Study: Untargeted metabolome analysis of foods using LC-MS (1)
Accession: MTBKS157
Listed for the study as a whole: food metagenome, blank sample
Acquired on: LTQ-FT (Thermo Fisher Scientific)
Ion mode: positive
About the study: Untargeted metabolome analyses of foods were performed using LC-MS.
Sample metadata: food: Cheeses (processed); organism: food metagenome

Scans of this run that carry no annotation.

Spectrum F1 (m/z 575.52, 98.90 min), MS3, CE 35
519.511 14 | 501.619 31 | 361.567 8 | 335.437 8 | 321.592 4 | 319.389 73 | 317.329 9 | 313.256 25 | 301.246 4 | 297.202 5 | 279.207 8 | 273.676 4 | 265.629 6 | 264.855 4 | 263.238 100 | 249.234 14 | 245.251 19 | 243.353 6 | 239.080 72 | 235.504 4 | 221.198 7 | 217.244 8 | 213.022 6 | 190.999 5 | 189.193 8 | 187.017 8 | 177.060 7 | 175.086 11 | 163.223 5

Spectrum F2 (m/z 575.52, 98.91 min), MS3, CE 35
501.519 28 | 483.613 4 | 465.792 4 | 375.110 6 | 319.394 48 | 313.221 19 | 301.468 8 | 297.463 7 | 295.418 4 | 277.281 10 | 263.279 100 | 245.198 16 | 241.225 5 | 239.093 51 | 226.984 6 | 221.100 8 | 213.185 4 | 203.242 4 | 199.091 4 | 190.864 13

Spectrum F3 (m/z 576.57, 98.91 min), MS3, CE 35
519.572 7 | 502.591 7 | 501.672 21 | 361.456 6 | 337.415 9 | 335.533 4 | 320.485 11 | 319.285 88 | 297.167 11 | 274.394 4 | 273.485 5 | 264.229 8 | 263.302 100 | 245.542 38 | 239.097 52 | 235.336 9 | 221.229 6 | 217.244 4 | 201.202 5 | 189.049 6 | 177.125 12 | 175.312 9 | 171.159 5 | 161.017 6

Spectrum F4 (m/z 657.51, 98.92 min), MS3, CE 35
598.482 100 | 474.570 14 | 184.214 14

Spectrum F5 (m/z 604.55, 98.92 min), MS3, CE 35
341.281 5 | 340.511 35 | 324.123 19 | 322.513 11 | 321.310 7 | 270.391 14 | 267.205 11 | 265.226 100 | 263.051 5 | 256.399 7 | 249.558 10

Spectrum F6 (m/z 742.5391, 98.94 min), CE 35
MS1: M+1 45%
603.651 100 | 602.663 10 | 601.606 6

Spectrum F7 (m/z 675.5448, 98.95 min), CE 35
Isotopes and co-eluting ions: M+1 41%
659.557 100 | 658.498 46 | 657.649 16 | 620.600 4 | 600.624 9 | 591.401 8 | 589.933 5 | 589.305 11 | 577.662 5 | 536.600 6 | 504.244 5 | 473.572 10 | 383.196 5 | 315.134 4

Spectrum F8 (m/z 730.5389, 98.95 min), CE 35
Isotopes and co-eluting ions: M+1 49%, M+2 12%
589.516 100 | 575.545 5

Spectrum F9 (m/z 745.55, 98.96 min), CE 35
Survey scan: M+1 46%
727.833 6 | 613.645 4 | 604.558 100 | 603.756 32 | 602.586 15

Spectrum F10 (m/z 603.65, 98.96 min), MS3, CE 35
547.517 6 | 529.605 27 | 369.155 16 | 339.335 45 | 321.331 39 | 320.336 53 | 287.512 6 | 267.457 14 | 266.338 100 | 265.253 82 | 263.130 33 | 248.533 17 | 236.315 26 | 222.366 6 | 216.255 12 | 207.095 28 | 176.154 7 | 175.131 13

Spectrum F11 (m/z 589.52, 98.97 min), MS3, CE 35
533.648 5 | 515.652 48 | 497.615 28 | 337.112 7 | 335.708 12 | 321.135 18 | 319.314 86 | 317.368 7 | 311.452 9 | 301.406 12 | 285.369 8 | 265.269 28 | 263.211 100 | 255.219 27 | 253.058 56 | 251.248 24 | 245.153 54 | 241.285 7 | 235.221 18 | 231.443 6 | 215.076 26 | 209.191 14 | 205.377 8 | 204.728 8 | 188.797 13 | 187.084 16 | 179.238 16 | 177.053 21 | 175.132 15 | 171.499 9 | 169.390 6

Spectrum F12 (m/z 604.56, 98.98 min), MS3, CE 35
530.536 13 | 386.510 9 | 339.329 18 | 324.723 11 | 323.262 7 | 321.241 22 | 303.524 26 | 266.389 33 | 265.442 100 | 264.840 38 | 257.392 34 | 176.928 21

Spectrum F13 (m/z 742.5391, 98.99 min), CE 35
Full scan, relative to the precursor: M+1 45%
603.690 100 | 602.887 32 | 601.567 7

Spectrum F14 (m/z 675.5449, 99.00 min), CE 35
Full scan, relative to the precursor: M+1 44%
658.576 30 | 657.476 100

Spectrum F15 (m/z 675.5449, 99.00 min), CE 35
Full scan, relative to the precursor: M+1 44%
659.556 100 | 658.498 63 | 644.480 10 | 603.574 5 | 589.113 6 | 505.460 4 | 422.750 7 | 421.120 6 | 410.485 5 | 337.172 4 | 193.239 6

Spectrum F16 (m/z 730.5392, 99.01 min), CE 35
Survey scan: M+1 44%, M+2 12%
589.543 100 | 575.572 4

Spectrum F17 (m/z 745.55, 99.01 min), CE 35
604.650 100 | 603.768 22 | 602.457 20

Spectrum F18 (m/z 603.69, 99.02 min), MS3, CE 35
547.691 7 | 529.930 17 | 527.799 13 | 511.801 22 | 447.122 6 | 419.568 6 | 403.689 10 | 341.519 4 | 339.604 23 | 322.512 48 | 320.343 16 | 319.468 21 | 307.352 5 | 281.474 6 | 267.472 22 | 266.135 30 | 265.252 100 | 263.183 22 | 262.471 13 | 257.368 12 | 248.385 12 | 247.388 40 | 246.041 15 | 244.159 9 | 227.321 10 | 218.912 12 | 217.424 4 | 208.256 11 | 203.131 9 | 202.138 7 | 191.260 5 | 189.035 28 | 172.134 5

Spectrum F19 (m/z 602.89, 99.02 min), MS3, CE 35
529.503 33 | 527.508 29 | 511.695 37 | 442.584 6 | 437.604 17 | 425.123 27 | 407.584 14 | 320.415 40 | 319.540 52 | 281.594 8 | 265.207 100 | 264.159 27 | 247.242 12 | 218.369 10 | 208.034 10 | 205.295 11 | 193.194 19 | 176.100 53

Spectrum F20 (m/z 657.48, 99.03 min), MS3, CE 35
598.604 100 | 558.613 5 | 474.648 85 | 406.532 12 | 318.267 17 | 228.258 7

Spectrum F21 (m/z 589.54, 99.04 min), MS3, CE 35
552.142 8 | 515.520 57 | 413.560 6 | 395.276 11 | 335.397 11 | 319.301 100 | 313.307 7 | 311.946 7 | 309.373 11 | 301.282 14 | 283.327 10 | 271.438 5 | 265.436 7 | 263.298 80 | 253.172 68 | 249.177 20 | 245.365 16 | 231.343 11 | 221.087 10 | 214.998 4 | 213.340 6 | 207.358 11 | 191.211 5 | 189.373 16 | 184.979 26 | 179.210 5 | 177.150 16 | 175.297 24

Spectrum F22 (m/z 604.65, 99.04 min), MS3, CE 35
322.341 40 | 321.136 79 | 320.230 36 | 302.297 16 | 266.467 12 | 265.796 100 | 264.550 13 | 247.041 42 | 209.139 29 | 185.363 58

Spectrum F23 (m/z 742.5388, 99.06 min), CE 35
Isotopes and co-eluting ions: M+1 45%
603.640 100 | 602.817 16 | 601.646 9

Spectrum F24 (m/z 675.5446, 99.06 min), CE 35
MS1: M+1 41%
658.441 14 | 657.477 100

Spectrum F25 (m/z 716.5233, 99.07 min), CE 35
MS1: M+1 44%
577.639 100 | 576.591 54 | 575.657 16

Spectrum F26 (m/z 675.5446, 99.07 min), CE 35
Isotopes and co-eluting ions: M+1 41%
659.511 100 | 658.416 31 | 589.604 6 | 421.447 6 | 411.374 5 | 245.232 7

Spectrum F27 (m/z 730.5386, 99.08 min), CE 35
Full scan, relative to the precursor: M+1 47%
589.540 100 | 575.668 6

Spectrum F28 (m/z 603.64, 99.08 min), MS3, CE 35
529.575 20 | 511.628 6 | 510.652 45 | 413.273 18 | 365.213 12 | 359.837 17 | 340.340 22 | 339.484 40 | 321.140 21 | 320.487 36 | 319.767 15 | 305.031 7 | 286.499 4 | 265.431 100 | 264.070 6 | 263.157 20 | 261.334 28 | 249.286 13 | 248.296 12 | 247.209 17 | 246.349 20 | 245.227 6 | 209.029 8 | 208.250 16 | 203.217 11 | 195.177 4 | 189.148 4

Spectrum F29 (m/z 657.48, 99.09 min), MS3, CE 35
645.550 21 | 598.297 83 | 474.447 100 | 184.311 22

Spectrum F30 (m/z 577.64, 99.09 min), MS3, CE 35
520.835 16 | 503.582 29 | 502.732 64 | 501.731 30 | 404.633 28 | 341.485 14 | 333.418 32 | 320.363 57 | 319.406 79 | 317.324 16 | 301.394 16 | 298.755 10 | 293.198 8 | 266.173 14 | 265.367 58 | 264.294 100 | 263.494 29 | 247.105 9 | 246.382 11 | 245.424 12 | 242.981 7 | 241.021 26 | 240.209 43 | 239.306 50 | 236.265 38 | 222.049 12 | 219.466 8 | 206.989 17 | 203.119 7 | 199.237 8 | 192.114 9 | 188.993 34 | 177.240 8 | 174.773 10 | 165.296 16 | 162.955 26

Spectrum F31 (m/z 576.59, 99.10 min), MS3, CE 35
520.643 33 | 502.769 35 | 502.150 22 | 484.710 13 | 404.274 9 | 362.541 10 | 330.359 11 | 320.253 37 | 319.453 26 | 314.364 23 | 313.348 19 | 302.177 11 | 280.293 11 | 273.236 10 | 266.405 5 | 265.371 21 | 264.213 100 | 263.072 80 | 253.217 6 | 245.223 30 | 240.163 63 | 239.139 58 | 237.854 10 | 221.236 9 | 209.187 7 | 208.002 7 | 207.209 11 | 203.881 7 | 190.333 27 | 188.882 25 | 185.131 12 | 179.041 6 | 177.214 8 | 176.156 25 | 175.080 40 | 163.268 6

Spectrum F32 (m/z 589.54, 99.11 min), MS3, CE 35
515.486 34 | 479.490 10 | 455.630 13 | 327.477 14 | 319.172 68 | 313.264 21 | 310.923 6 | 279.270 24 | 263.220 73 | 259.237 9 | 253.103 100 | 249.472 24 | 247.548 14 | 245.288 52 | 235.100 28 | 233.307 41 | 227.223 20 | 221.155 13 | 213.397 39 | 200.929 10 | 195.173 13 | 191.051 23 | 188.899 16 | 175.354 11 | 167.000 9

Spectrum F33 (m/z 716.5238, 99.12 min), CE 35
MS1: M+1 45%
577.590 23 | 576.556 100 | 575.785 20

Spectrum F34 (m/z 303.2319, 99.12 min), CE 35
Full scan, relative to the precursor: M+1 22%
285.214 100 | 267.321 47 | 261.098 18 | 257.287 25 | 247.241 12 | 243.250 13 | 233.176 8 | 229.071 6 | 225.246 5 | 221.104 26 | 219.082 11 | 215.229 7 | 207.188 22 | 203.151 7 | 201.163 10 | 199.211 4 | 193.195 12 | 189.196 19 | 187.160 7 | 181.059 4 | 179.199 5 | 175.049 23 | 167.049 5 | 163.147 5 | 161.065 7 | 149.091 41 | 147.013 5 | 134.988 9

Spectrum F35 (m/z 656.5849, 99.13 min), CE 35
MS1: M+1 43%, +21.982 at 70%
639.063 5 | 523.588 63 | 495.515 57 | 467.402 33 | 439.444 28 | 411.411 68 | 383.435 100 | 355.350 5

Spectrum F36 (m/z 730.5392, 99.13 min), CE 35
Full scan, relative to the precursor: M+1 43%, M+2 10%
590.509 69 | 589.502 100

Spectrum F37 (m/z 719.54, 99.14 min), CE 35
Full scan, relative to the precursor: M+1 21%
578.546 45 | 577.582 100 | 576.797 21 | 575.697 10

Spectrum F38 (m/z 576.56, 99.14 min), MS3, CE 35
520.687 24 | 502.584 97 | 404.776 14 | 396.719 15 | 320.421 20 | 319.308 100 | 302.276 29 | 301.496 16 | 284.650 8 | 264.315 79 | 263.220 88 | 257.368 7 | 250.185 7 | 247.442 11 | 246.205 31 | 245.204 60 | 240.307 24 | 239.235 48 | 238.276 10 | 234.416 33 | 222.514 10 | 218.617 12 | 215.971 7 | 207.125 14 | 203.273 18 | 195.188 9 | 192.272 18 | 191.172 7 | 190.203 7 | 177.277 12 | 175.143 30 | 173.113 7 | 172.398 15 | 164.757 9 | 164.015 8 | 161.151 28

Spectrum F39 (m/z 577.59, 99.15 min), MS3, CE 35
540.698 21 | 520.447 33 | 502.583 56 | 484.565 43 | 445.959 8 | 391.471 8 | 372.632 9 | 362.421 6 | 336.662 32 | 335.468 8 | 320.520 30 | 319.444 28 | 315.291 15 | 314.168 10 | 302.562 6 | 278.117 14 | 267.251 15 | 266.208 16 | 264.184 25 | 263.183 100 | 249.086 28 | 246.475 46 | 240.229 28 | 239.328 37 | 235.265 20 | 227.329 8 | 221.330 11 | 216.326 10 | 215.177 11 | 193.147 24 | 192.325 10 | 189.038 12 | 187.294 7 | 174.972 5 | 165.229 5 | 164.100 20

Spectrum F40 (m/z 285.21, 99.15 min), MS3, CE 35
267.262 100 | 265.329 10 | 225.112 7 | 215.450 5 | 201.130 5 | 197.167 8 | 189.050 7 | 187.194 9 | 185.143 6
